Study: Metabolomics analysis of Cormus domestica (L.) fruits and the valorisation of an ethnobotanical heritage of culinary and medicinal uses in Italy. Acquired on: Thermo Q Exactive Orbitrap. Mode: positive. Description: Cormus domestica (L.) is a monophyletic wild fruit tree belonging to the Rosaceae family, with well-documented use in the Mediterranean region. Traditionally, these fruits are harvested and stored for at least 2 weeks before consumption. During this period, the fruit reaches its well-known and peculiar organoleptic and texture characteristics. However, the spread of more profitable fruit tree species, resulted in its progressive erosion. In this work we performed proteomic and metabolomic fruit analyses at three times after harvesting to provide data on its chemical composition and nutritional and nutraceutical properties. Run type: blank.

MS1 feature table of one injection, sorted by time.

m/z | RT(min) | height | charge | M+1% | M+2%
120.9806 | 13.92 | 2.5e6 | - | - | -
164.9479 | 13.98 | 8.8e5 | - | - | -
146.9373 | 13.99 | 4.9e5 | - | - | -
120.9806 | 14.08 | 2.6e6 | - | - | -
158.9765 | 14.08 | 4.6e5 | - | - | -
162.9914 | 14.11 | 8.3e5 | - | - | -
120.9806 | 14.14 | 2.7e6 | - | - | -
148.9757 | 14.14 | 1.3e6 | - | - | -
120.9806 | 14.20 | 2.6e6 | - | - | -
120.9806 | 14.26 | 2.6e6 | - | - | -
120.9806 | 14.35 | 2.4e6 | - | - | -
120.9806 | 14.39 | 2.8e6 | - | - | -
120.9806 | 14.54 | 2.4e6 | - | - | -
148.9756 | 14.72 | 1.1e6 | - | - | -
120.9806 | 14.76 | 2.2e6 | - | - | -
120.9806 | 14.83 | 2.2e6 | - | - | -
120.9806 | 14.86 | 2.0e6 | - | - | -
157.0859 | 14.86 | 5.0e5 | - | - | -
148.9757 | 14.96 | 1.0e6 | - | - | -
